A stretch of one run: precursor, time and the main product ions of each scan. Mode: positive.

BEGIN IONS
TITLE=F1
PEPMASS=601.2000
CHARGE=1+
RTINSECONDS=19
84.0810 4
85.0286 6
148.0601 4
170.9969 4
194.9967 5
201.0079 3
203.0223 4
213.0072 3
277.0897 100
278.0936 7
291.0377 7
293.0556 5
295.0870 19
296.0904 4
309.0497 8
311.0634 5
347.0937 6
365.0852 5
366.0902 6
439.1332 7
455.1073 78
601.1952 73
END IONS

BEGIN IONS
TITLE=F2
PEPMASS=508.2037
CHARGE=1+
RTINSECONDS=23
69.0339 3
85.0286 3
119.0492 4
123.0441 8
127.0390 8
128.0423 2
129.0546 3
136.0758 50
137.0793 4
147.0441 6
165.0548 66
166.0582 7
182.0813 100
183.0851 12
264.0679 2
END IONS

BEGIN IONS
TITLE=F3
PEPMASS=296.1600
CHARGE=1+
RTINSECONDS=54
70.0656 13
72.0811 14
81.0702 53
84.0444 8
84.0810 17
85.0286 64
86.0967 16
97.0286 12
99.0806 100
120.0808 11
122.0714 30
127.0392 19
129.1022 11
135.0913 8
145.0498 36
163.0598 10
232.1443 14
232.9276 8
250.9383 6
278.1495 8
279.1443 6
296.1574 96
END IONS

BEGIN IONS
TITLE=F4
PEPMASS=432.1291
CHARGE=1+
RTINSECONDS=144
70.0655 4
84.0446 2
86.0966 4
91.0543 8
102.0550 2
130.0499 4
139.0390 56
140.0423 4
147.0441 2
148.0605 15
165.0184 53
166.0218 5
179.0339 6
183.0289 31
184.0323 3
239.0702 5
257.0808 3
285.0754 100
286.0788 19
END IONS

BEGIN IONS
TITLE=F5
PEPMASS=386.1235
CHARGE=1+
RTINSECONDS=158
70.0655 3
86.0966 3
91.0543 4
114.0550 7
124.0757 13
180.1020 100
181.1055 12
205.0500 3
221.0449 2
223.0601 2
266.0658 3
303.1698 22
304.1730 6
340.1179 3
386.1236 17
END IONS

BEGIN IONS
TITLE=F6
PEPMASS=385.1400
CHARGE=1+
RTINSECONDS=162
120.0807 3
124.0757 15
180.1020 100
181.1054 11
303.1697 25
304.1729 6
END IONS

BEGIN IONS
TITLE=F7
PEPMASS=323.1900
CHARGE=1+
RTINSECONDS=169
95.0856 4
108.0808 58
109.0842 4
124.0756 5
126.0912 3
138.0913 9
150.0914 5
156.1020 9
166.0863 18
167.0910 2
168.1020 100
169.1055 11
180.1019 56
181.1053 6
245.1649 9
305.1855 18
306.1882 3
END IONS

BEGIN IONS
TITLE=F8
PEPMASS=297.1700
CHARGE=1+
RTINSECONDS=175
81.0702 41
83.0856 49
87.0442 100
95.0856 61
99.0441 52
107.0856 59
109.0649 92
115.0390 56
119.0854 49
121.1014 46
123.0805 48
126.0914 92
145.1009 44
165.1275 57
215.1432 42
233.1541 51
243.1393 46
251.1814 73
257.0695 89
261.1486 87
273.0430 40
279.1599 75
END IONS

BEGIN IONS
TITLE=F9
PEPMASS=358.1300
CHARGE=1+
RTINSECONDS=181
86.0965 3
165.0184 48
166.0216 5
171.1169 2
183.0290 41
184.0322 4
227.0706 2
229.1589 6
269.0807 100
270.0840 19
275.1637 6
339.2330 3
END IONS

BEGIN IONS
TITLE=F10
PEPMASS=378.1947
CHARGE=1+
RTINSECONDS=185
110.0714 3
119.0856 2
133.1012 8
145.1012 4
156.0769 6
159.1170 3
215.1797 100
216.1830 19
261.1848 4
297.1514 18
298.1546 3
341.2154 4
343.1576 6
359.2259 4
END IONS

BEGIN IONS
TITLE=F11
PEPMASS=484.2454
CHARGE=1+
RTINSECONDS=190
81.0702 5
86.0965 4
95.0855 5
107.0856 4
109.1013 8
119.0856 4
120.0807 5
145.1013 4
159.1169 4
180.1017 4
251.1792 4
269.1894 3
321.2220 3
339.2327 5
357.2427 3
359.1605 100
360.1638 23
377.2839 9
395.2957 15
413.3062 14
431.3179 6
484.2430 8
END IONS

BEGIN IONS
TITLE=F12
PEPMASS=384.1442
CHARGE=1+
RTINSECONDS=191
70.0655 4
116.0707 28
165.0184 49
166.0217 4
183.0289 22
269.0807 100
270.0840 19
301.1541 15
302.1572 4
END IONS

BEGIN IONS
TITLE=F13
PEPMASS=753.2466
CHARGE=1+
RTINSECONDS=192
70.0655 4
86.0967 3
126.0914 3
168.1021 15
180.1021 100
181.1055 10
269.0806 4
293.1857 12
294.1881 2
299.1386 60
300.1423 11
305.1852 8
461.0685 10
END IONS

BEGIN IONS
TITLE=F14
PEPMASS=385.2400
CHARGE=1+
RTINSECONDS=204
81.0700 56
86.0967 54
93.0701 48
95.0857 59
107.0856 69
109.1013 48
119.0858 44
128.1069 97
133.1010 52
137.0595 46
145.1013 56
159.1170 48
167.1071 46
260.1279 54
269.1889 52
273.1485 47
285.1849 93
287.1997 53
303.1946 81
331.1902 76
349.2041 60
367.2271 100
END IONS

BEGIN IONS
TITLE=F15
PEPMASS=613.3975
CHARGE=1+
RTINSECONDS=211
122.0965 17
126.0914 4
164.1072 10
180.1020 8
181.1094 4
182.1177 100
183.1212 9
247.1806 20
248.1841 3
289.1910 5
307.2013 63
308.2045 12
END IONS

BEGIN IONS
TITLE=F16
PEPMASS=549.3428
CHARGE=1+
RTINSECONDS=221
227.1545 3
299.1751 37
300.1826 100
301.1865 18
424.2598 7
425.2668 11
426.2719 3
549.3431 28
END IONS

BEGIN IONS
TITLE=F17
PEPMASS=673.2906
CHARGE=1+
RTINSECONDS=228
126.0914 2
180.1021 100
181.1055 10
273.2210 4
299.1385 5
305.1855 9
319.2268 4
381.1119 72
382.1151 13
END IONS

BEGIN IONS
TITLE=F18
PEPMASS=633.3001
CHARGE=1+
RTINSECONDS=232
148.0735 6
202.0839 4
255.1475 2
297.1570 12
315.1675 100
316.1712 16
341.1483 5
355.2645 2
383.1283 10
401.1387 4
508.2134 4
END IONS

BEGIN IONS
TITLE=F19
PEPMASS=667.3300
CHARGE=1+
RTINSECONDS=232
81.0701 4
95.0859 4
121.1011 3
148.0733 13
180.1024 22
202.0840 18
209.1324 4
233.1270 7
251.1792 6
297.1835 4
298.1885 3
313.1516 3
329.1833 18
335.1835 4
345.1410 16
357.1794 11
376.2234 7
429.1986 4
457.1949 100
458.1974 22
549.3030 3
667.3284 10
END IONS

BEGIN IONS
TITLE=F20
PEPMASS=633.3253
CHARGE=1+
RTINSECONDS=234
81.0703 3
148.0736 6
159.1169 3
180.1016 3
202.0838 3
297.1567 11
315.1673 100
316.1711 15
341.1483 4
355.2634 3
383.1279 6
401.1397 3
508.2119 2
633.3256 15
END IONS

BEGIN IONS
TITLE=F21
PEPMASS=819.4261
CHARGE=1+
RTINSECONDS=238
148.0735 2
180.1017 2
315.1672 47
316.1704 6
331.1899 2
337.1771 3
355.1885 9
356.1918 3
369.1690 3
421.2100 100
422.2132 21
486.2950 3
487.3012 13
488.3063 3
489.3134 3
END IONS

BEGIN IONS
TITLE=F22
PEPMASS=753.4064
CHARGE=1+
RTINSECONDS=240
132.0115 9
159.0809 3
180.1020 6
203.1063 5
269.1898 8
313.1789 12
315.1660 51
315.1971 9
316.1705 10
331.1902 46
332.1936 3
345.1676 5
351.2328 3
353.2478 6
355.1877 3
369.2444 5
371.2582 5
387.2527 4
389.2699 3
405.2649 2
421.2101 100
422.2129 26
END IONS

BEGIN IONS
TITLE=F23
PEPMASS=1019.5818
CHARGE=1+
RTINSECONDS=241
337.1774 35
338.1797 8
355.1884 100
356.1913 24
END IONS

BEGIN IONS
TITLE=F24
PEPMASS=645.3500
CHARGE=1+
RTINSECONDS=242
126.0917 5
148.0760 10
166.0862 4
180.1020 100
181.1050 10
303.1689 3
305.1855 5
342.2170 6
402.2402 3
END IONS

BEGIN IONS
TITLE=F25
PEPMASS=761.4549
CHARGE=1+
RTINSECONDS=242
126.0912 3
137.0599 3
159.1168 3
180.1021 10
299.1998 3
317.2112 4
337.1767 25
338.1808 6
353.1725 44
353.2303 11
354.1758 13
354.2350 3
355.1889 100
355.2483 12
356.1921 15
373.2740 4
427.2461 12
428.2484 7
429.2610 35
430.2636 11
431.2761 32
432.2804 8
END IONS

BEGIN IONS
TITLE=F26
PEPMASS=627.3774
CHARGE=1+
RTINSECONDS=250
83.0857 2
126.0913 6
150.0915 13
166.0867 2
180.1018 7
192.1019 69
193.1055 8
210.1125 100
211.1159 10
277.1401 3
335.1962 40
336.1996 8
END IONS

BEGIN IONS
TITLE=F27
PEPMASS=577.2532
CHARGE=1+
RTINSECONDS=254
108.0808 2
121.0648 2
165.0183 58
166.0218 4
168.1020 25
169.1057 2
180.1019 17
183.0289 45
184.0322 3
191.0337 5
275.1748 3
285.0753 100
286.0786 16
293.1854 17
294.1887 3
451.1588 3
END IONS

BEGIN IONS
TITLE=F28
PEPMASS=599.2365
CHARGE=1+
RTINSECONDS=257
180.1020 12
181.1054 11
182.1077 5
187.0001 3
201.0157 5
307.0571 100
308.0605 16
315.1673 23
316.1711 4
END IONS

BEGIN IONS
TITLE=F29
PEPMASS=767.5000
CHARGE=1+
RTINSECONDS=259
81.0701 7
135.1170 3
161.1329 4
180.1020 7
299.1369 5
355.2629 2
357.2056 8
357.2783 13
358.2083 7
358.2813 3
359.1816 20
359.2201 100
360.1852 4
360.2236 21
377.2302 4
431.2768 99
432.2804 24
END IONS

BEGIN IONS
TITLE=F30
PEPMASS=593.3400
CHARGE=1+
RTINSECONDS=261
124.0757 3
134.0963 3
136.1121 36
137.1155 3
168.0655 9
168.1019 9
169.1054 4
180.1019 100
181.1054 10
259.1802 21
260.1835 3
282.0843 2
293.1852 3
294.1885 3
299.1748 22
300.1806 9
301.1536 4
347.1604 36
348.1636 7
424.2592 4
468.2498 3
END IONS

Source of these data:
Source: Rattus norvegicus
Instrument: Q Exactive
Material: feces
Project: ONR RatStudy
Accession: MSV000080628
